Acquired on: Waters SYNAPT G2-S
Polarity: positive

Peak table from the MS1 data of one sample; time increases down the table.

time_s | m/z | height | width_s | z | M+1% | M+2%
206 | 503.116 | 1.0e3 | 15 | - | - | -
206 | 136.076 | 9.8e2 | 21 | - | - | -
206 | 267.119 | 8.2e2 | 11 | - | - | -
206 | 331.131 | 8.1e2 | 5 | - | - | -
206 | 269.082 | 8.0e2 | 5 | - | - | -
206 | 143.030 | 8.0e2 | 19 | - | - | -
206 | 153.040 | 7.2e2 | 11 | - | - | -
206 | 297.087 | 6.5e2 | 11 | - | - | -
206 | 555.307 | 6.3e2 | 15 | - | - | -
206 | 168.101 | 6.3e2 | 21 | - | - | -
206 | 154.072 | 6.0e2 | 12 | - | - | -
206 | 174.149 | 5.7e2 | 23 | - | - | -
206 | 388.393 | 5.7e2 | 18 | - | - | -
206 | 184.043 | 5.5e2 | 18 | - | - | -
206 | 267.144 | 5.3e2 | 17 | - | - | -
206 | 836.235 | 5.2e2 | 32 | - | - | -
206 | 189.053 | 5.0e2 | 13 | - | - | -
206 | 424.195 | 4.8e2 | 8 | - | - | -
207 | 615.401 | 8.8e2 | 13 | - | - | -
207 | 305.302 | 8.0e2 | 38 | - | - | -
207 | 200.128 | 7.9e2 | 12 | - | - | -
207 | 220.060 | 7.0e2 | 15 | - | - | -
207 | 268.164 | 6.3e2 | 20 | - | - | -
207 | 263.084 | 5.4e2 | 26 | - | - | -
207 | 304.165 | 5.3e2 | 24 | - | - | -
207 | 319.173 | 5.2e2 | 11 | - | - | -
207 | 168.103 | 4.8e2 | 6 | - | - | -
207 | 250.143 | 4.8e2 | 21 | - | - | -
207 | 267.137 | 4.7e2 | 16 | - | - | -
207 | 494.284 | 4.6e2 | 19 | - | - | -
207 | 245.151 | 4.4e2 | 16 | - | - | -
208 | 154.123 | 9.7e2 | 18 | - | - | -
208 | 167.081 | 7.5e2 | 20 | - | - | -
208 | 225.123 | 6.2e2 | 23 | - | - | -
208 | 296.160 | 5.2e2 | 15 | - | - | -
208 | 238.069 | 4.8e2 | 14 | - | - | -
209 | 182.081 | 6.6e2 | 15 | - | - | -
209 | 322.938 | 5.6e2 | 16 | - | - | -
209 | 279.097 | 5.0e2 | 8 | - | - | -
210 | 133.065 | 1.6e3 | 8 | - | - | -
210 | 310.212 | 1.2e3 | 10 | 1 | 18 | -
210 | 267.101 | 9.6e2 | 8 | - | - | -
210 | 493.278 | 9.5e2 | 20 | - | - | -
210 | 835.242 | 7.8e2 | 10 | - | - | -
210 | 216.122 | 7.6e2 | 11 | - | - | -
210 | 339.121 | 6.1e2 | 9 | - | - | -
210 | 255.100 | 4.9e2 | 9 | - | - | -
210 | 137.071 | 4.8e2 | 19 | - | - | -
210 | 311.164 | 4.6e2 | 12 | - | - | -
212 | 123.044 | 2.3e3 | 9 | - | - | -
212 | 308.103 | 2.2e3 | 8 | - | - | -
212 | 419.132 | 2.2e3 | 8 | 1 | 25 | -
212 | 441.114 | 1.9e3 | 9 | 1 | 28 | -
212 | 107.049 | 1.8e3 | 12 | - | - | -
212 | 182.067 | 1.7e3 | 20 | - | - | -
212 | 309.110 | 1.1e3 | 9 | - | - | -
212 | 268.299 | 1.0e3 | 31 | - | - | -
212 | 365.101 | 7.6e2 | 9 | - | - | -
212 | 282.143 | 7.4e2 | 17 | - | - | -
212 | 259.074 | 7.2e2 | 22 | - | - | -
212 | 149.059 | 6.6e2 | 16 | - | - | -
212 | 285.109 | 6.0e2 | 12 | - | - | -
212 | 191.143 | 5.9e2 | 20 | - | - | -
213 | 449.106 | 2.1e3 | 8 | 1 | 37 | -
213 | 519.110 | 1.1e3 | 7 | 1 | 30 | -
213 | 255.064 | 1.0e3 | 17 | - | - | -
213 | 268.115 | 5.6e2 | 24 | - | - | -
213 | 407.166 | 5.5e2 | 7 | - | - | -
213 | 338.169 | 4.5e2 | 18 | - | - | -
213 | 181.052 | 4.4e2 | 8 | - | - | -
214 | 147.044 | 1.8e3 | 11 | - | - | -
214 | 459.474 | 8.9e2 | 32 | - | - | -
214 | 154.086 | 8.1e2 | 29 | - | - | -
214 | 401.119 | 4.9e2 | 10 | - | - | -
214 | 423.195 | 4.8e2 | 17 | - | - | -
215 | 124.024 | 1.5e3 | 51 | - | - | -
215 | 362.368 | 1.1e3 | 48 | - | - | -
215 | 319.135 | 9.5e2 | 19 | - | - | -
215 | 305.160 | 7.0e2 | 16 | - | - | -
216 | 266.149 | 1.2e3 | 17 | - | - | -
216 | 165.066 | 1.1e3 | 15 | - | - | -
216 | 268.119 | 5.6e2 | 9 | - | - | -
216 | 190.050 | 5.5e2 | 6 | - | - | -
217 | 316.228 | 5.5e2 | 7 | - | - | -
218 | 143.031 | 7.5e2 | 7 | - | - | -
218 | 199.063 | 5.9e2 | 14 | - | - | -
218 | 273.047 | 5.8e2 | 12 | - | - | -
219 | 686.210 | 4.8e2 | 7 | - | - | -
219 | 158.170 | 4.6e2 | 16 | - | - | -
219 | 295.075 | 4.3e2 | 5 | - | - | -
220 | 235.066 | 7.4e2 | 20 | - | - | -
220 | 290.158 | 7.4e2 | 6 | - | - | -
220 | 213.086 | 6.3e2 | 15 | - | - | -
220 | 485.046 | 5.5e2 | 5 | - | - | -
221 | 197.117 | 7.5e2 | 12 | - | - | -
221 | 302.150 | 5.0e2 | 24 | - | - | -
221 | 151.075 | 4.7e2 | 16 | - | - | -
222 | 140.107 | 9.5e2 | 27 | - | - | -
222 | 198.072 | 6.1e2 | 13 | - | - | -
223 | 138.102 | 1.1e3 | 9 | - | - | -
223 | 112.112 | 1.1e3 | 17 | - | - | -
223 | 267.058 | 1.1e3 | 17 | - | - | -
223 | 197.077 | 8.8e2 | 23 | - | - | -
223 | 158.437 | 5.0e2 | 23 | - | - | -
224 | 256.103 | 1.9e3 | 13 | - | - | -
224 | 166.106 | 5.6e2 | 13 | - | - | -
224 | 109.076 | 5.1e2 | 9 | - | - | -
224 | 553.292 | 5.1e2 | 15 | 1 | 43 | -
225 | 151.039 | 1.0e3 | 10 | - | - | -
225 | 158.081 | 8.4e2 | 14 | - | - | -
225 | 177.054 | 7.9e2 | 31 | - | - | -
225 | 155.045 | 6.0e2 | 19 | - | - | -
225 | 179.118 | 5.8e2 | 42 | - | - | -
225 | 306.964 | 5.2e2 | 25 | - | - | -
226 | 162.055 | 2.1e3 | 12 | 1 | 14 | -
226 | 217.097 | 9.2e2 | 12 | - | - | -
226 | 167.071 | 4.9e2 | 20 | - | - | -
226 | 158.412 | 4.5e2 | 15 | - | - | -
226 | 256.085 | 4.4e2 | 21 | - | - | -
228 | 237.148 | 2.4e3 | 8 | - | - | -
228 | 135.080 | 1.3e3 | 9 | - | - | -
228 | 335.109 | 1.0e3 | 9 | - | - | -
228 | 379.135 | 1.0e3 | 11 | 1 | 21 | -
228 | 455.166 | 5.9e2 | 7 | - | - | -
228 | 287.088 | 5.7e2 | 5 | - | - | -
228 | 343.149 | 5.0e2 | 10 | - | - | -
228 | 761.224 | 4.5e2 | 18 | - | - | -
228 | 158.421 | 4.3e2 | 14 | - | - | -
229 | 209.055 | 1.2e3 | 19 | - | - | -
230 | 191.045 | 8.3e2 | 19 | - | - | -
230 | 319.137 | 7.8e2 | 7 | - | - | -
230 | 279.093 | 5.7e2 | 4 | - | - | -
231 | 327.067 | 6.3e2 | 17 | - | - | -
231 | 167.069 | 4.6e2 | 7 | - | - | -
232 | 433.112 | 2.1e3 | 6 | 1 | 24 | -
232 | 411.196 | 7.0e2 | 5 | - | - | -
233 | 177.164 | 1.4e3 | 6 | - | - | -
233 | 103.054 | 6.1e2 | 9 | - | - | -
233 | 227.091 | 5.5e2 | 11 | - | - | -
234 | 207.048 | 9.4e2 | 16 | - | - | -
234 | 399.124 | 6.4e2 | 9 | - | - | -
234 | 144.423 | 5.5e2 | 12 | - | - | -
234 | 427.167 | 4.6e2 | 5 | - | - | -
234 | 179.045 | 4.4e2 | 18 | - | - | -
235 | 201.066 | 8.0e2 | 15 | - | - | -
235 | 244.078 | 5.3e2 | 18 | - | - | -
236 | 188.034 | 1.5e3 | 10 | - | - | -
236 | 144.269 | 4.8e2 | 14 | - | - | -
236 | 158.408 | 4.6e2 | 8 | - | - | -
237 | 157.076 | 2.0e3 | 8 | - | - | -
237 | 203.081 | 1.9e3 | 6 | - | - | -
237 | 323.193 | 1.7e3 | 7 | - | - | -
237 | 130.065 | 1.6e3 | 13 | 1 | 14 | -
237 | 263.102 | 1.6e3 | 8 | 1 | 12 | -
237 | 178.050 | 1.2e3 | 13 | - | - | -
237 | 221.092 | 1.1e3 | 9 | - | - | -
237 | 175.086 | 1.1e3 | 7 | - | - | -
237 | 158.060 | 9.4e2 | 6 | - | - | -
237 | 146.060 | 8.9e2 | 14 | - | - | -
237 | 463.992 | 6.1e2 | 14 | - | - | -
237 | 158.469 | 5.7e2 | 7 | - | - | -
237 | 144.434 | 4.8e2 | 17 | - | - | -
237 | 445.074 | 4.4e2 | 30 | - | - | -
238 | 299.054 | 1.6e3 | 15 | 1 | 24 | -
238 | 503.117 | 1.3e3 | 6 | - | - | -
238 | 245.092 | 1.1e3 | 10 | - | - | -
238 | 184.056 | 1.0e3 | 20 | - | - | -
238 | 242.069 | 9.1e2 | 15 | 1 | 19 | -
238 | 132.044 | 7.9e2 | 9 | - | - | -
238 | 144.347 | 5.3e2 | 18 | - | - | -
238 | 144.168 | 5.0e2 | 16 | - | - | -
239 | 269.042 | 4.5e2 | 4 | - | - | -
239 | 147.045 | 4.3e2 | 6 | - | - | -
240 | 309.178 | 2.2e3 | 15 | - | - | -
240 | 160.039 | 1.6e3 | 15 | 1 | 16 | -
240 | 188.071 | 1.3e3 | 15 | 1 | 15 | -
240 | 382.149 | 1.3e3 | 9 | 1 | 25 | -
240 | 144.382 | 6.2e2 | 7 | - | - | -
240 | 144.413 | 5.8e2 | 9 | - | - | -
240 | 206.117 | 5.5e2 | 6 | - | - | -
240 | 144.181 | 5.0e2 | 13 | - | - | -
240 | 121.029 | 4.9e2 | 4 | - | - | -
240 | 369.186 | 4.8e2 | 5 | - | - | -
241 | 144.404 | 6.3e2 | 19 | - | - | -
241 | 227.094 | 4.8e2 | 10 | - | - | -
241 | 144.234 | 4.3e2 | 16 | - | - | -
242 | 144.400 | 6.6e2 | 10 | - | - | -
242 | 200.076 | 5.1e2 | 11 | - | - | -
242 | 144.297 | 4.8e2 | 18 | - | - | -
242 | 144.310 | 4.4e2 | 24 | - | - | -
244 | 226.092 | 1.7e3 | 16 | - | - | -
244 | 283.163 | 1.0e3 | 11 | - | - | -
244 | 156.042 | 9.4e2 | 12 | - | - | -
244 | 144.452 | 4.4e2 | 7 | - | - | -
245 | 267.136 | 1.2e3 | 13 | 1 | 24 | -
245 | 332.133 | 1.0e3 | 10 | 1 | 20 | -
245 | 144.134 | 6.1e2 | 13 | - | - | -
245 | 144.323 | 5.9e2 | 10 | - | - | -
245 | 144.343 | 5.2e2 | 11 | - | - | -
245 | 144.360 | 5.0e2 | 23 | - | - | -
